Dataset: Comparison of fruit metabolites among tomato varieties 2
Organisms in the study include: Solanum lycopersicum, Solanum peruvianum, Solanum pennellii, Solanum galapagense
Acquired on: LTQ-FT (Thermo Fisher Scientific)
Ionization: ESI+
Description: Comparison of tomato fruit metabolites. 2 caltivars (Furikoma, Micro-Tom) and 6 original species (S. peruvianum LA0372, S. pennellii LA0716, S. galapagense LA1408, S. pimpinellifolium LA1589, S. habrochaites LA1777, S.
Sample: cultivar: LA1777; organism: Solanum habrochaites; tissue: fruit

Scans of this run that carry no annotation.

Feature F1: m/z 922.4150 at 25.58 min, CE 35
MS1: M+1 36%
Peak m/z: 556.0818; 562.8890; 573.2887; 656.1837; 658.5215; 674.3796; 682.6776; 685.4947; 700.0169; 734.4026; 760.4588; 766.8312; 790.0146; 809.7610; 816.8566; 824.7162; 877.9675; 904.2480; 905.9594
Relative intensity: 14; 8; 3; 35; 4; 16; 16; 26; 11; 10; 10; 15; 100; 30; 26; 6; 5; 24; 17

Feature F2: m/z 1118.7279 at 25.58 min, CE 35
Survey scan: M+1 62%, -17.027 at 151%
Peak m/z: 614.1350; 619.1204; 649.2603; 650.1396; 916.6940; 918.7960; 1072.2327; 1082.7249; 1086.0970; 1094.9790; 1100.5043; 1101.2841
Relative intensity: 17; 33; 35; 15; 56; 71; 81; 59; 57; 15; 100; 31

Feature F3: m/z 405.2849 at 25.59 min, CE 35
Peak m/z: 145.1227; 154.1149; 163.1204; 178.9687; 206.1467; 230.1851; 232.1584; 242.8902; 271.1372; 283.1222; 283.7673; 287.1897; 288.2346; 291.0063; 294.9884; 307.2397; 309.0893; 332.1523; 340.9228; 345.1401; 351.1920; 362.2561; 368.2910; 369.0993; 373.0973; 378.1405; 387.2666; 390.1739; 396.0727
Relative intensity: 5; 23; 7; 5; 9; 15; 7; 5; 19; 53; 16; 28; 6; 21; 8; 4; 6; 29; 36; 11; 14; 15; 20; 56; 8; 8; 18; 28; 100

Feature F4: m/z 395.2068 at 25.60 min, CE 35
Peak m/z: 149.0694; 177.2064; 181.1352; 202.1469; 205.1526; 215.2736; 227.2622; 233.0633; 239.1100; 245.1149; 250.1133; 251.1963; 257.0107; 261.1125; 278.9048; 280.9709; 297.2876; 298.2559; 302.8599; 317.1584; 327.3551; 331.3010; 335.3464; 337.1757; 339.3288; 349.1176; 351.2430; 365.4297; 372.6779; 377.2119; 378.2440; 379.3908
Relative intensity: 4; 2; 7; 13; 6; 7; 6; 35; 6; 7; 14; 21; 3; 7; 5; 2; 9; 5; 3; 9; 4; 6; 6; 3; 8; 5; 4; 5; 2; 100; 5; 4

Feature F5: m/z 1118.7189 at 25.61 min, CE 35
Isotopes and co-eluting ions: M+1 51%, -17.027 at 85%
Peak m/z: 559.4314; 926.3760; 954.9154; 956.2256
Relative intensity: 54; 15; 38; 100

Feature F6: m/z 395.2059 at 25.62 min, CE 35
Peak m/z: 133.9535; 181.1576; 187.1413; 189.1764; 202.1873; 207.2579; 213.9412; 216.9671; 219.0854; 225.0637; 227.1292; 233.1252; 235.1589; 251.1916; 260.8994; 263.8109; 271.2484; 283.1466; 287.2793; 295.1947; 304.8839; 309.0352; 313.0603; 317.0573; 320.3219; 349.1713; 354.3586; 359.4242; 363.2146; 364.3087; 367.3152; 376.6887; 377.3157; 378.2834; 381.4029; 385.8917
Relative intensity: 8; 13; 5; 7; 4; 6; 6; 10; 4; 10; 13; 48; 4; 12; 5; 5; 5; 14; 11; 4; 11; 4; 11; 15; 10; 13; 23; 21; 55; 27; 6; 20; 100; 19; 10; 8

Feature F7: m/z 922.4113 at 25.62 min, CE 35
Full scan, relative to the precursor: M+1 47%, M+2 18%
Peak m/z: 392.3121; 453.0991; 455.1048; 491.0975; 501.0911; 502.9096; 562.6196; 607.9631; 642.7750; 678.1774; 679.3580; 691.4097; 699.3365; 714.6983; 721.5096; 727.9037; 745.5793; 753.2508; 766.1935; 781.4205; 790.1013; 790.9608; 802.0396; 856.8010; 860.3405; 876.6430; 881.3925; 890.2912; 904.3242
Relative intensity: 16; 81; 70; 41; 19; 67; 20; 27; 58; 51; 45; 51; 67; 33; 69; 59; 67; 89; 41; 36; 100; 13; 44; 31; 68; 35; 45; 30; 50

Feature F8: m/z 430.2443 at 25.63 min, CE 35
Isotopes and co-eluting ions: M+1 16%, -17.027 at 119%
Peak m/z: 133.1298; 163.1483; 187.0381; 189.1649; 199.0782; 205.2304; 233.1601; 238.2056; 250.7942; 273.2895; 275.1617; 307.1501; 315.1195; 333.2897; 335.8269; 339.7349; 343.2705; 347.1903; 348.6717; 349.2939; 354.7850; 356.2717; 364.1704; 365.9527; 368.3111; 381.2815; 386.3027; 394.3752; 395.1024; 402.2729; 408.3831; 411.8399; 415.4474; 421.2811
Relative intensity: 3; 2; 24; 5; 4; 5; 100; 3; 4; 6; 11; 3; 4; 4; 4; 4; 4; 3; 6; 2; 3; 2; 2; 3; 3; 13; 5; 8; 14; 3; 4; 9; 4; 2

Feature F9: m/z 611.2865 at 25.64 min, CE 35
Peak m/z: 175.2039; 195.0331; 196.0977; 197.0266; 224.2730; 236.1824; 237.2276; 238.2182; 338.2546; 365.2628; 366.2839; 367.2631; 368.2385; 369.2376; 370.1686; 397.2375; 398.2634; 399.2559; 414.4223; 435.2319; 436.2326; 437.2308; 438.1897; 448.3200; 449.2396; 450.2130; 562.0775; 578.5079; 579.3395; 593.2475; 594.2955
Relative intensity: 2; 15; 9; 3; 3; 9; 7; 2; 3; 6; 5; 9; 5; 8; 8; 38; 61; 84; 2; 2; 8; 8; 13; 22; 64; 100; 3; 5; 50; 6; 5

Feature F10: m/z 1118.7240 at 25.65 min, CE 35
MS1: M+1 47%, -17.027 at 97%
Peak m/z: 681.7852; 732.3661; 758.3994; 812.1333; 929.4807; 942.3799
Relative intensity: 50; 46; 67; 52; 66; 100

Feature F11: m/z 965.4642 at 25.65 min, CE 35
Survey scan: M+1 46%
Peak m/z: 393.3818; 431.0237; 465.5639; 501.2361; 537.1312; 552.6818; 555.1871; 626.1601; 698.8256; 700.5938; 702.4701; 705.7300; 765.3317; 772.8529; 803.3102; 841.8159; 859.9096; 913.9014; 921.0623; 933.2471; 947.0859
Relative intensity: 17; 12; 34; 31; 37; 36; 18; 15; 10; 34; 36; 93; 20; 27; 58; 39; 98; 100; 97; 13; 40

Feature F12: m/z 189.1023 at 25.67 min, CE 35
Peak m/z: 79.0844; 105.1308; 107.0806; 119.1090; 120.9902; 123.0962; 131.1609; 133.1155; 143.1491; 145.1423; 147.1203; 148.0970; 161.1344; 168.2169; 171.2109; 174.1108
Relative intensity: 3; 18; 39; 39; 7; 3; 2; 100; 5; 6; 79; 7; 92; 4; 16; 9

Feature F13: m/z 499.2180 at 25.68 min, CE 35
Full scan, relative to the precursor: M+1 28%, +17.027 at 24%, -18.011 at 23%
Peak m/z: 200.2303; 203.2209; 205.1235; 212.8316; 214.2624; 232.9285; 251.0651; 281.1663; 307.3486; 337.2304; 351.1474; 359.0493; 361.1339; 365.0179; 366.9301; 387.1868; 392.9763; 419.3871; 433.1973; 437.2209; 453.1529; 455.3704; 463.1315; 471.8331; 480.8683; 481.4890; 482.4380; 484.0689
Relative intensity: 4; 5; 14; 4; 4; 4; 18; 3; 6; 6; 3; 3; 5; 3; 6; 3; 6; 5; 3; 21; 100; 15; 21; 3; 14; 7; 2; 6

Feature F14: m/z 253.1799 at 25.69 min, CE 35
Peak m/z: 161.1885; 189.1987; 207.0495; 208.2160; 217.1746; 235.0917; 235.9309
Relative intensity: 2; 4; 4; 4; 8; 100; 3

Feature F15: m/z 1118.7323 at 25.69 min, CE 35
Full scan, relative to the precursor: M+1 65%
Peak m/z: 510.2326; 558.2966; 666.3369; 849.3295; 891.1079; 992.0526; 1020.4094
Relative intensity: 100; 43; 58; 17; 92; 64; 16

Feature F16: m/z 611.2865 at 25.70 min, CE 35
Peak m/z: 174.1281; 175.1838; 192.2188; 195.0835; 196.2119; 236.2078; 237.1671; 238.1912; 338.2719; 365.2195; 366.2523; 367.1494; 368.1409; 369.2414; 370.2060; 380.2983; 397.2488; 398.2474; 399.2400; 435.1835; 436.1711; 437.1395; 438.0999; 448.2304; 449.2253; 450.1887; 577.5417; 578.5919; 579.3203; 593.3088; 594.3345
Relative intensity: 2; 2; 3; 15; 8; 7; 6; 3; 2; 6; 13; 8; 4; 8; 10; 3; 33; 73; 89; 3; 6; 9; 14; 21; 64; 100; 3; 7; 47; 9; 5

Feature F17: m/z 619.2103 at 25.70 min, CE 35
Peak m/z: 233.1363; 243.9115; 274.9976; 294.3615; 295.0552; 300.9394; 305.3237; 308.1937; 309.2270; 311.0564; 324.8998; 326.9963; 347.1732; 358.9203; 369.2295; 375.4100; 397.0529; 407.3846; 421.1603; 427.1067; 437.2590; 441.8483; 455.7465; 456.8999; 471.7822; 494.1232; 521.1915; 522.8448; 529.0505; 537.6121; 541.0115; 559.0792; 575.1859; 587.4415; 601.3082; 602.2312
Relative intensity: 9; 17; 19; 8; 12; 7; 20; 79; 99; 15; 23; 13; 46; 10; 36; 23; 20; 11; 17; 18; 12; 10; 11; 70; 17; 14; 28; 69; 20; 54; 23; 100; 26; 46; 64; 34

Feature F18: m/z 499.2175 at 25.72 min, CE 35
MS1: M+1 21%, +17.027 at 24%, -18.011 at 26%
Peak m/z: 159.0404; 163.0391; 178.9609; 227.2830; 231.0851; 233.2066; 235.1073; 249.0146; 251.0207; 281.2344; 289.0034; 307.3706; 318.1460; 337.1660; 347.3946; 363.1708; 374.2660; 377.3857; 384.8752; 396.3845; 425.4342; 427.2938; 428.4209; 434.9231; 437.2658; 441.1844; 443.3322; 444.9529; 451.2507; 453.1116; 455.0476; 460.3676; 463.1602; 472.1495; 481.2942; 490.3236
Relative intensity: 9; 4; 6; 8; 7; 41; 5; 11; 56; 5; 5; 13; 4; 11; 15; 4; 13; 18; 5; 4; 11; 5; 9; 9; 62; 5; 6; 10; 4; 100; 6; 20; 43; 7; 100; 26

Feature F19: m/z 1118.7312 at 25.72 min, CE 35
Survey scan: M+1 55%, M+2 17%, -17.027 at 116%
Peak m/z: 648.6366; 668.2800; 753.3122; 1020.2504; 1033.4912; 1060.8668
Relative intensity: 44; 26; 29; 47; 100; 79

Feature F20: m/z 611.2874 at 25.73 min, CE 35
Peak m/z: 174.1537; 195.0659; 196.1221; 197.0434; 225.2139; 236.1550; 237.2024; 238.1605; 365.1776; 366.2350; 367.2511; 368.2335; 369.2618; 370.2758; 397.2927; 398.2903; 399.2534; 415.4774; 436.3217; 437.2592; 438.2769; 448.2977; 449.2446; 450.2541; 562.3935; 578.5091; 579.3436; 593.3748; 594.3464
Relative intensity: 2; 12; 8; 3; 2; 5; 4; 2; 5; 7; 8; 4; 9; 9; 32; 61; 81; 2; 6; 7; 11; 17; 58; 100; 2; 3; 36; 6; 6

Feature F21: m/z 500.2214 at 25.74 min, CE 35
Peak m/z: 153.0715; 161.1653; 188.0475; 206.8475; 208.1010; 231.1745; 234.1286; 243.0211; 251.2810; 252.1682; 256.0262; 297.2241; 300.1422; 308.9387; 322.1177; 349.9592; 353.4008; 354.2712; 360.3260; 362.9921; 374.1935; 396.3289; 402.2406; 410.1433; 419.1877; 426.1972; 436.9508; 438.4156; 441.3484; 451.2482; 453.4195; 459.3441; 463.9135; 465.1032; 471.6917; 482.2590
Relative intensity: 12; 20; 11; 16; 15; 14; 14; 16; 63; 52; 12; 15; 20; 13; 25; 34; 35; 10; 10; 16; 22; 25; 50; 20; 12; 15; 100; 19; 30; 45; 23; 38; 21; 45; 10; 37

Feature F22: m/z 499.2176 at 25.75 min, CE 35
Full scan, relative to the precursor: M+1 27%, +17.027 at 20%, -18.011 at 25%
Peak m/z: 157.1324; 159.1695; 167.1422; 187.1295; 199.2375; 205.2342; 231.0751; 233.0459; 234.0167; 250.9023; 272.2297; 283.7465; 289.0573; 307.3044; 319.0620; 336.1938; 361.1069; 369.2861; 375.2265; 377.4392; 382.1018; 392.9308; 404.9265; 407.3994; 413.1407; 425.3945; 426.2408; 428.2930; 435.2434; 437.2039; 445.0945; 453.2632; 454.9916; 462.9486; 468.6975; 481.0117
Relative intensity: 4; 7; 9; 12; 11; 26; 9; 57; 8; 34; 12; 11; 8; 7; 8; 18; 17; 5; 6; 10; 6; 11; 5; 11; 9; 5; 18; 4; 13; 50; 13; 80; 11; 43; 6; 100

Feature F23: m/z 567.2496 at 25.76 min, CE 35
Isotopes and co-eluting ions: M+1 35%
Peak m/z: 284.1123; 509.7371; 521.2792; 549.2847
Relative intensity: 100; 3; 2; 3

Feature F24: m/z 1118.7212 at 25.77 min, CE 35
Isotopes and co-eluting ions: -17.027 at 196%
Peak m/z: 789.3803; 863.2993; 1020.4640; 1025.3298; 1074.6475; 1086.0854
Relative intensity: 42; 77; 100; 35; 35; 49

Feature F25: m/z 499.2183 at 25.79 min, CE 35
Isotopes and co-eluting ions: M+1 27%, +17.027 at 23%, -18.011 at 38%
Peak m/z: 157.1342; 177.2302; 205.1617; 233.1319; 249.0939; 251.1666; 275.3207; 287.1828; 289.3108; 307.3007; 308.2817; 319.1605; 325.3179; 336.3477; 353.2639; 363.7113; 365.1965; 376.2875; 379.0162; 392.1887; 407.2108; 419.2472; 427.2627; 437.3293; 444.2141; 445.1938; 453.2498; 455.3209; 461.0275; 462.9386; 467.0861; 481.1201; 482.5027; 483.2637; 484.8984; 490.2352
Relative intensity: 4; 5; 32; 57; 8; 21; 12; 6; 7; 15; 4; 13; 10; 5; 4; 7; 6; 10; 7; 6; 4; 5; 11; 31; 17; 19; 40; 12; 20; 33; 4; 100; 10; 7; 8; 12

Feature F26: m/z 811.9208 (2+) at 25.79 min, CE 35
Peak m/z: 308.2549; 666.7009; 680.3299; 681.0201; 681.9290; 723.2354; 723.9456; 728.5287; 736.7261; 737.4492; 738.3957; 788.9839; 794.0392; 802.4994; 803.1995; 994.4792; 995.3974; 996.3922; 1065.6511; 1066.5214; 1067.4794; 1164.5430; 1165.5325; 1166.5127; 1167.4952; 1222.6620; 1223.5598
Relative intensity: 2; 15; 33; 36; 3; 15; 2; 6; 41; 100; 3; 27; 11; 4; 2; 2; 2; 2; 3; 6; 7; 5; 11; 16; 4; 6; 7

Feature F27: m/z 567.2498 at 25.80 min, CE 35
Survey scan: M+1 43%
Peak m/z: 284.2056; 375.2065; 405.4485; 417.6823; 464.9625; 520.8515; 549.1621; 554.0532; 555.8091; 558.4334
Relative intensity: 100; 3; 3; 8; 4; 2; 4; 6; 4; 2

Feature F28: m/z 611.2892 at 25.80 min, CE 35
Peak m/z: 193.2117; 195.0509; 196.0211; 197.1242; 224.1667; 225.1507; 236.2064; 237.1490; 334.2496; 365.2656; 366.2387; 367.2393; 368.2692; 369.1575; 370.1512; 380.3169; 381.1621; 382.2923; 397.2195; 398.1903; 399.2182; 405.2562; 406.3409; 435.4761; 436.2703; 437.2722; 438.2184; 448.1789; 449.2550; 450.2879; 579.3047; 593.2215; 594.1485
Relative intensity: 2; 12; 7; 5; 3; 2; 7; 4; 2; 6; 7; 12; 6; 6; 9; 3; 2; 2; 34; 75; 87; 3; 2; 3; 8; 8; 17; 20; 69; 100; 39; 9; 4

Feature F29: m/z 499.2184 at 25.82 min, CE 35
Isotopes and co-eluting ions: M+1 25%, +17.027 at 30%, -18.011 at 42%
Peak m/z: 145.0402; 157.1551; 159.1621; 187.1122; 205.1005; 231.1001; 233.1227; 248.9814; 251.2765; 281.3332; 307.2175; 319.1547; 331.2476; 337.0935; 341.2501; 359.1327; 369.6512; 379.0440; 396.6722; 399.3511; 403.0470; 418.2539; 418.9561; 426.9311; 435.0764; 437.2198; 438.9922; 444.2028; 444.9203; 453.1623; 463.0490; 464.4384; 472.2672; 480.3546; 480.9781; 489.9918
Relative intensity: 4; 3; 7; 23; 15; 12; 100; 9; 8; 3; 12; 4; 4; 9; 4; 5; 2; 5; 3; 3; 4; 4; 3; 4; 4; 2; 5; 16; 40; 9; 40; 2; 12; 20; 75; 12

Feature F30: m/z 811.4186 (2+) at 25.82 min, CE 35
Peak m/z: 666.1030; 666.9053; 680.3853; 681.4736; 722.9326; 728.0646; 736.9298; 737.9842; 788.2546; 788.9222; 793.5612; 794.4389; 802.5568; 995.3484; 1065.3838; 1066.4940; 1164.5426; 1165.5134; 1166.5149; 1221.5181; 1222.5549; 1223.5015
Relative intensity: 10; 3; 44; 3; 13; 4; 100; 4; 10; 6; 8; 3; 2; 3; 3; 6; 8; 14; 5; 2; 7; 2
